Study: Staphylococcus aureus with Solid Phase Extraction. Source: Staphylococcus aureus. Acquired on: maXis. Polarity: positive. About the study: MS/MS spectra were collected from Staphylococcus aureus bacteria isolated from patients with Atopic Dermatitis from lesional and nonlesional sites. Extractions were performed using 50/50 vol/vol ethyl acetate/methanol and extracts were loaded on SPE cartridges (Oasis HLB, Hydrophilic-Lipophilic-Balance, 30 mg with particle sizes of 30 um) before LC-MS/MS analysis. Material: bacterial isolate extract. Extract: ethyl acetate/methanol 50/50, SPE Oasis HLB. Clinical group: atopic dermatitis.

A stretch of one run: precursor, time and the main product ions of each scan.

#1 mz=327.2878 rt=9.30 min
VERY STRONG, over 70%: m/z 327.290
WEAK, up to 10%: m/z 115.045 / 123.114 / 201.007 / 258.135 / 271.257 / 272.259 / 285.196 / 325.186 / 325.739

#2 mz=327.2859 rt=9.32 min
VERY STRONG, over 70%: m/z 327.289
MEDIUM, 10 to 30%: m/z 98.100 / 109.105 / 157.127
WEAK, up to 10%: m/z 89.050 / 177.173

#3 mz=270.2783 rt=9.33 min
VERY STRONG, over 70%: m/z 270.279
WEAK, up to 10%: m/z 187.047

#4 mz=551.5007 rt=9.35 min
VERY STRONG, over 70%: m/z 551.500
MEDIUM, 10 to 30%: m/z 95.083 / 123.114 / 239.243 / 282.266 / 299.998 / 372.106 / 549.018
WEAK, up to 10%: m/z 158.845 / 293.215 / 296.310 / 390.048 / 537.564 / 549.314

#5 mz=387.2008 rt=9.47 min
VERY STRONG, over 70%: m/z 387.196
MEDIUM, 10 to 30%: m/z 270.955 / 339.365 / 341.199 / 385.237
WEAK, up to 10%: m/z 314.150 / 370.245 / 385.163 / 385.286

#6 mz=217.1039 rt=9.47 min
VERY STRONG, over 70%: m/z 217.104
MEDIUM, 10 to 30%: m/z 158.153 / 201.066

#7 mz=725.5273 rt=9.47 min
VERY STRONG, over 70%: m/z 725.520
MEDIUM, 10 to 30%: m/z 183.134 / 300.252 / 364.143 / 483.290 / 551.505 / 607.384 / 686.453
WEAK, up to 10%: m/z 143.137 / 175.131 / 176.135 / 390.189 / 496.284 / 523.460 / 524.434 / 551.306 / 663.438 / 685.387

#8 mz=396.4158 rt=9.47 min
VERY STRONG, over 70%: m/z 396.415
STRONG, 30 to 70%: m/z 144.142 / 176.125 / 209.081 / 287.215
MEDIUM, 10 to 30%: m/z 123.115 / 323.135 / 337.073 / 368.953 / 381.331
WEAK, up to 10%: m/z 333.841 / 337.158

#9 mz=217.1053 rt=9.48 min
VERY STRONG, over 70%: m/z 217.106
MEDIUM, 10 to 30%: m/z 159.969
WEAK, up to 10%: m/z 189.082 / 190.017

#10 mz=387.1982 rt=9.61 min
VERY STRONG, over 70%: m/z 387.202
STRONG, 30 to 70%: m/z 385.251
MEDIUM, 10 to 30%: m/z 170.104 / 343.193 / 385.301
WEAK, up to 10%: m/z 319.920 / 341.196 / 385.337

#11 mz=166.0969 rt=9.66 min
VERY STRONG, over 70%: m/z 166.098
MEDIUM, 10 to 30%: m/z 124.084

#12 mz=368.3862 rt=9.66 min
VERY STRONG, over 70%: m/z 368.390
MEDIUM, 10 to 30%: m/z 125.127 / 251.109 / 313.285
WEAK, up to 10%: m/z 109.070 / 238.108 / 363.919

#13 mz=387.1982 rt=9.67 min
VERY STRONG, over 70%: m/z 387.200
STRONG, 30 to 70%: m/z 385.260
MEDIUM, 10 to 30%: m/z 157.050 / 159.119 / 283.153 / 307.803 / 320.193 / 349.079 / 350.220 / 385.194 / 385.297

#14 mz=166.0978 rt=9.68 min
VERY STRONG, over 70%: m/z 166.096
MEDIUM, 10 to 30%: m/z 124.087

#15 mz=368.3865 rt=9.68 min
VERY STRONG, over 70%: m/z 368.390
MEDIUM, 10 to 30%: m/z 175.042 / 221.113 / 257.272 / 331.261 / 339.099
WEAK, up to 10%: m/z 255.124

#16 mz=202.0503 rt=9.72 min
VERY STRONG, over 70%: m/z 202.053
MEDIUM, 10 to 30%: m/z 133.979 / 177.982

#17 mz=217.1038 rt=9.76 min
VERY STRONG, over 70%: m/z 212.970

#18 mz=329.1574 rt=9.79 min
VERY STRONG, over 70%: m/z 329.157
MEDIUM, 10 to 30%: m/z 80.949 / 207.061 / 239.963 / 242.145 / 244.918 / 271.283 / 327.196
WEAK, up to 10%: m/z 283.149 / 284.808 / 327.305

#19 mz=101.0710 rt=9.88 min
VERY STRONG, over 70%: m/z 101.070
MEDIUM, 10 to 30%: m/z 101.028
WEAK, up to 10%: m/z 100.172 / 100.272

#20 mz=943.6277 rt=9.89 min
VERY STRONG, over 70%: m/z 943.633
MEDIUM, 10 to 30%: m/z 645.352
WEAK, up to 10%: m/z 184.886 / 226.948 / 253.086 / 347.097 / 355.288 / 364.092 / 365.107 / 405.132 / 496.795 / 645.315 / 646.359 / 673.376 / 701.350 / 701.408 / 702.393 / 702.424

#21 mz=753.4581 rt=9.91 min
VERY STRONG, over 70%: m/z 753.466
STRONG, 30 to 70%: m/z 198.971
MEDIUM, 10 to 30%: m/z 216.973
WEAK, up to 10%: m/z 177.000 / 217.987 / 226.949 / 301.201 / 346.908 / 361.252 / 362.915 / 404.831 / 423.190 / 479.140 / 497.233 / 545.318 / 548.005 / 550.265 / 679.431

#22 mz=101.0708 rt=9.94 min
VERY STRONG, over 70%: m/z 101.071
MEDIUM, 10 to 30%: m/z 101.512
WEAK, up to 10%: m/z 100.109

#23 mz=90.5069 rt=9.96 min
VERY STRONG, over 70%: m/z 88.003
